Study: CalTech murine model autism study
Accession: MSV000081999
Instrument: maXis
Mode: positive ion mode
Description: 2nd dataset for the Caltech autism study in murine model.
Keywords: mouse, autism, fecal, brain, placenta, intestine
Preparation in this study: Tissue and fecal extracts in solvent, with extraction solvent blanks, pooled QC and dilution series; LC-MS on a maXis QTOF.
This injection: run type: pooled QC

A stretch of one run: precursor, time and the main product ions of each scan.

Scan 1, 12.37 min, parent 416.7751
[80.9486, 1.00]
[89.1125, 0.06]
[90.9682, 0.06]
[119.0897, 0.08]
[127.0757, 0.06]
[138.9093, 0.08]
[146.9136, 0.06]
[156.9552, 0.10]
[164.9231, 0.07]
[184.0158, 0.05]
[184.8916, 0.09]
[188.9078, 0.05]
[189.0929, 0.06]
[190.9154, 0.14]
[191.0745, 0.12]
[193.0215, 0.06]
[201.0166, 0.09]
[201.1103, 0.06]
[218.9236, 0.07]
[222.0766, 0.08]
[242.8540, 0.06]
[245.1169, 0.08]
[247.8856, 0.12]
[248.8656, 0.13]
[320.7717, 0.05]
[369.8083, 0.06]
[373.0504, 0.05]
[415.2191, 0.09]

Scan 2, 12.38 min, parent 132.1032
[86.0982, 0.53]
[109.0173, 0.21]
[111.0228, 0.16]
[112.0207, 0.13]
[115.9647, 0.11]
[116.0560, 0.12]
[120.0254, 0.27]
[120.9214, 0.06]
[121.9677, 0.34]
[132.1026, 1.00]

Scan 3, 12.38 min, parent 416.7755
[80.9479, 1.00]
[82.9485, 0.08]
[118.0808, 0.12]
[119.0787, 0.07]
[129.0488, 0.08]
[132.9893, 0.05]
[134.0227, 0.06]
[148.0662, 0.09]
[190.9008, 0.22]
[208.9162, 0.07]
[218.8552, 0.09]
[230.9492, 0.10]
[247.9847, 0.06]
[248.1910, 0.05]
[248.8392, 0.09]
[251.8300, 0.08]
[283.8468, 0.07]
[291.1288, 0.08]
[307.9034, 0.08]
[312.9958, 0.06]
[314.8548, 0.04]
[320.7731, 0.05]
[330.1024, 0.06]
[355.9314, 0.07]
[375.0389, 0.07]
[415.0092, 0.10]
[415.0464, 0.08]
[415.1837, 0.11]

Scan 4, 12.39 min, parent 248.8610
[80.9475, 0.43]
[107.0577, 0.08]
[107.9674, 0.09]
[118.9633, 0.09]
[124.0872, 1.00]
[125.0901, 0.27]
[148.0899, 0.09]
[150.0614, 0.08]
[165.1113, 0.10]
[247.1644, 0.48]

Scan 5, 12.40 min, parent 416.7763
[80.9485, 1.00]
[82.9451, 0.26]
[107.9655, 0.21]
[113.0631, 0.06]
[156.0473, 0.06]
[163.0761, 0.07]
[184.8834, 0.07]
[190.9029, 0.15]
[216.9213, 0.14]
[221.1772, 0.08]
[238.8105, 0.07]
[242.1628, 0.11]
[242.8504, 0.14]
[248.8620, 0.05]
[255.1237, 0.07]
[263.9596, 0.06]
[283.1135, 0.07]
[290.9604, 0.08]
[302.9452, 0.08]
[316.2389, 0.06]
[316.2687, 0.06]
[325.1588, 0.08]
[359.1412, 0.08]
[387.1169, 0.10]
[400.1904, 0.08]
[415.1833, 0.25]
[415.2316, 0.14]
[415.2639, 0.17]

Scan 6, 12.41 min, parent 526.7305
[82.9453, 0.17]
[101.0695, 0.06]
[138.0747, 0.10]
[149.0651, 0.10]
[168.0372, 0.06]
[175.0795, 0.09]
[180.0752, 0.07]
[181.0878, 0.06]
[190.8617, 0.06]
[190.9040, 1.00]
[191.9054, 0.10]
[216.9251, 0.06]
[220.9509, 0.06]
[226.9506, 0.07]
[228.8825, 0.09]
[234.8915, 0.06]
[250.9459, 0.06]
[265.1077, 0.07]
[278.8756, 0.08]
[304.9701, 0.07]
[326.9688, 0.07]
[352.1897, 0.08]
[359.1470, 0.06]
[501.9869, 0.07]
[509.3985, 0.06]
[524.3636, 0.07]
[524.8186, 0.08]
[524.8690, 0.10]

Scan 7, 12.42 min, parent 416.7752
[80.9488, 1.00]
[82.9453, 0.30]
[90.9770, 0.28]
[116.0498, 0.21]
[119.0928, 0.11]
[135.0075, 0.09]
[140.0802, 0.09]
[145.9377, 0.09]
[147.0008, 0.09]
[148.9153, 0.12]
[175.9725, 0.09]
[190.9047, 0.17]
[208.9301, 0.12]
[219.0487, 0.12]
[248.8632, 0.58]
[248.9748, 0.12]
[250.8610, 0.07]
[257.9109, 0.12]
[270.9569, 0.10]
[300.8002, 0.09]
[315.0988, 0.12]
[331.9924, 0.10]
[348.0539, 0.08]
[378.7290, 0.12]
[383.8230, 0.12]
[414.2701, 0.19]
[415.0297, 0.11]
[415.1871, 0.08]

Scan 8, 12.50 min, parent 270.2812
[80.9469, 0.10]
[82.9451, 0.13]
[119.0870, 0.11]
[123.0438, 0.12]
[135.0002, 0.11]
[172.9726, 0.19]
[184.8755, 0.10]
[189.9013, 0.15]
[212.1687, 0.10]
[213.1176, 0.10]
[230.1297, 0.13]
[232.9734, 0.15]
[233.1634, 0.14]
[243.1556, 0.14]
[246.0927, 0.08]
[270.2813, 1.00]

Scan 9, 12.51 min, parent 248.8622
[80.9503, 0.58]
[107.9583, 0.08]
[123.0623, 0.09]
[124.0867, 1.00]
[125.0689, 0.14]
[125.0942, 0.08]
[134.0250, 0.11]
[148.0907, 0.12]
[149.0899, 0.09]
[153.1462, 0.13]
[162.0415, 0.06]
[165.1152, 0.25]
[178.1567, 0.10]
[184.9965, 0.06]
[189.1120, 0.10]
[191.0264, 0.09]
[191.0480, 0.09]
[247.1788, 0.13]

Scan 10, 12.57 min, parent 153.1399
[81.0705, 0.05]
[92.0087, 0.04]
[109.0775, 0.03]
[111.0931, 0.02]
[111.9265, 0.03]
[136.0851, 0.02]
[153.1400, 1.00]

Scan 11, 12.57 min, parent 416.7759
[80.9493, 1.00]
[82.9450, 0.05]
[90.9763, 0.06]
[107.9671, 0.07]
[140.9041, 0.06]
[181.9505, 0.05]
[190.9036, 0.16]
[209.0813, 0.05]
[211.2092, 0.05]
[235.9476, 0.06]
[248.8571, 0.06]
[250.9734, 0.07]
[256.8280, 0.04]
[357.1558, 0.05]
[372.8830, 0.04]
[380.2359, 0.05]
[414.3206, 0.05]
[415.1038, 0.05]
[415.1930, 0.24]
[415.2303, 0.04]

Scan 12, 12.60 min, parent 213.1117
[96.9219, 0.05]
[103.0948, 0.07]
[128.1042, 0.06]
[130.0903, 1.00]
[145.0473, 0.06]
[170.1904, 0.35]

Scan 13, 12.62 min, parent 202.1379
[82.9475, 0.08]
[91.9624, 0.05]
[101.0570, 0.12]
[119.1125, 0.07]
[120.0588, 1.00]
[120.9639, 0.07]
[122.0722, 0.08]
[133.9702, 0.11]
[154.0000, 0.11]
[162.9050, 0.07]
[178.9332, 0.09]
[197.9926, 0.20]

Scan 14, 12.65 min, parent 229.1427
[131.0882, 0.06]
[138.9099, 0.04]
[142.9918, 0.03]
[144.9901, 0.04]
[145.9571, 0.04]
[161.0815, 0.04]
[165.0913, 0.04]
[175.1498, 0.02]
[181.9778, 0.12]
[183.0276, 0.06]
[184.8894, 0.03]
[186.9796, 0.08]
[190.0999, 0.03]
[190.8999, 0.02]
[211.1296, 0.04]
[226.8844, 0.03]
[229.1438, 1.00]

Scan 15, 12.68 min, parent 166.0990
[80.9480, 0.06]
[123.0859, 0.06]
[124.0897, 0.47]
[125.0767, 0.08]
[149.0717, 0.11]
[166.1002, 1.00]

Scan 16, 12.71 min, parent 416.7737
[76.0798, 0.07]
[80.9493, 1.00]
[82.9457, 0.32]
[101.0742, 0.08]
[125.0615, 0.10]
[134.0181, 0.10]
[146.0181, 0.12]
[172.1120, 0.13]
[184.9695, 0.08]
[190.0135, 0.08]
[190.9035, 0.21]
[192.9031, 0.08]
[199.1107, 0.08]
[208.9132, 0.10]
[217.0703, 0.11]
[222.9064, 0.12]
[248.8622, 0.17]
[256.8188, 0.09]
[279.1948, 0.08]
[284.8173, 0.12]
[296.8723, 0.14]
[299.1554, 0.09]
[307.0238, 0.11]
[332.9700, 0.08]
[380.9726, 0.10]
[399.2034, 0.08]
[415.1922, 0.13]
[415.2353, 0.18]

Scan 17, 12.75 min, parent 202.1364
[82.9474, 0.15]
[100.0799, 0.13]
[120.0617, 0.26]
[130.9722, 0.06]
[136.0927, 0.07]
[138.0957, 0.11]
[144.1048, 0.07]
[162.1113, 0.11]
[162.9124, 0.12]
[179.9641, 0.07]
[185.1144, 0.13]
[202.1370, 1.00]

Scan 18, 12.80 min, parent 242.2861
[80.9509, 0.07]
[82.9401, 0.07]
[85.1022, 0.06]
[115.9638, 0.07]
[126.0543, 0.08]
[158.0826, 0.09]
[184.8887, 0.21]
[195.1234, 0.07]
[242.2861, 1.00]

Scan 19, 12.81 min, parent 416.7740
[80.9498, 1.00]
[82.9434, 0.10]
[116.0547, 0.23]
[134.0211, 0.13]
[188.9135, 0.14]
[190.9066, 0.15]
[193.9889, 0.12]
[215.1268, 0.11]
[216.9093, 0.10]
[218.9193, 0.12]
[248.8544, 0.16]
[250.8622, 0.10]
[255.0880, 0.09]
[264.8593, 0.11]
[306.8243, 0.12]
[311.1399, 0.18]
[328.8120, 0.10]
[332.1583, 0.10]
[348.2491, 0.11]
[368.9226, 0.12]
[369.7999, 0.10]
[374.9989, 0.09]
[378.7331, 0.10]
[386.8210, 0.11]
[414.2906, 0.14]
[414.3733, 0.09]
[415.1892, 0.19]
[415.2478, 0.14]

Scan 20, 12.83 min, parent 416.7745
[80.9488, 1.00]
[82.9458, 0.09]
[98.9220, 0.07]
[123.0409, 0.10]
[136.0515, 0.12]
[157.0868, 0.10]
[158.9669, 0.10]
[188.8843, 0.10]
[190.8874, 0.09]
[196.8627, 0.07]
[205.0201, 0.08]
[208.9116, 0.07]
[237.1114, 0.08]
[240.9178, 0.08]
[242.8483, 0.08]
[246.8658, 0.07]
[248.9021, 0.07]
[251.0928, 0.10]
[291.1028, 0.07]
[300.8076, 0.12]
[301.1028, 0.09]
[330.9919, 0.07]
[346.7960, 0.09]
[414.2437, 0.08]
[414.2950, 0.07]
[415.0012, 0.12]
[415.1905, 0.09]
[415.2449, 0.21]

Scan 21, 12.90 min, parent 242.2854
[80.9480, 0.07]
[85.1001, 0.10]
[88.1209, 0.04]
[120.0583, 0.10]
[133.0773, 0.12]
[160.0989, 0.07]
[171.9869, 0.06]
[182.8919, 0.09]
[184.8882, 0.06]
[202.0323, 0.08]
[204.8903, 0.04]
[205.9984, 0.10]
[240.2305, 0.09]
[242.2869, 1.00]

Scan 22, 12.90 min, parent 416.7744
[80.9481, 1.00]
[101.0585, 0.13]
[122.9836, 0.14]
[123.0453, 0.08]
[123.0535, 0.11]
[132.9830, 0.12]
[140.9895, 0.12]
[172.1204, 0.11]
[190.0161, 0.08]
[190.9023, 0.09]
[200.8545, 0.08]
[207.1343, 0.11]
[208.9084, 0.08]
[223.8867, 0.08]
[245.1332, 0.08]
[249.9766, 0.12]
[270.9439, 0.09]
[289.0984, 0.09]
[300.8149, 0.15]
[301.0929, 0.11]
[314.8763, 0.09]
[331.8966, 0.09]
[368.8993, 0.06]
[370.9378, 0.11]
[410.8782, 0.06]
[414.3152, 0.09]
[415.1899, 0.29]
[415.2621, 0.18]

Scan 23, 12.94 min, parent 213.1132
[86.0934, 0.09]
[129.0511, 0.06]
[130.0848, 0.61]
[132.0931, 0.09]
[153.1630, 0.06]
[154.1661, 0.05]
[185.0984, 0.06]
[195.1176, 0.06]
[195.1342, 0.05]
[197.1132, 0.16]
[213.1130, 1.00]

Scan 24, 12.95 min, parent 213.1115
[128.1062, 0.08]
[130.0887, 0.47]
[131.0883, 0.06]
[153.1589, 0.14]
[170.1914, 0.07]
[213.1145, 1.00]

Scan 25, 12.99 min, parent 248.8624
[80.9476, 0.54]
[123.0909, 0.11]
[124.0868, 1.00]
[125.0904, 0.19]
[181.9502, 0.12]
[182.9982, 0.05]
[190.9081, 0.07]
[194.8344, 0.07]
[204.1800, 0.12]
[206.1286, 0.05]
[207.1524, 0.11]
[220.1778, 0.08]
[231.0814, 0.07]
[247.1669, 0.39]
[247.2257, 0.07]

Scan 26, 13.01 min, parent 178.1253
[91.0563, 0.09]
[119.0501, 0.10]
[133.9899, 0.04]
[136.0963, 0.07]
[137.1084, 0.06]
[160.0894, 0.06]
[178.1257, 1.00]

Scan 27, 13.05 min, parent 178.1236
[119.0536, 0.09]
[121.0786, 0.05]
[123.0812, 0.15]
[135.9270, 0.13]
[150.1281, 0.07]
[162.0796, 0.13]
[178.1256, 1.00]

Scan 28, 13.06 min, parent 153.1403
[96.9282, 0.02]
[124.0882, 0.03]
[153.1385, 1.00]

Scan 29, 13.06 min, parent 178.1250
[115.9809, 0.10]
[119.0503, 0.16]
[137.0692, 0.09]
[137.9236, 0.04]
[139.0871, 0.05]
[153.9395, 0.09]
[162.0999, 0.08]
[178.1249, 1.00]

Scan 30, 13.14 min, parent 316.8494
[80.9487, 1.00]
[123.0774, 0.09]
[148.9349, 0.20]
[150.9370, 0.12]
[158.9666, 0.22]
[179.1084, 0.08]
[184.8895, 0.08]
[190.9016, 0.12]
[193.1281, 0.11]
[254.8172, 0.09]
[276.8189, 0.05]
[296.9439, 0.16]
[315.0995, 0.08]
[315.1903, 0.27]
[316.8505, 0.07]
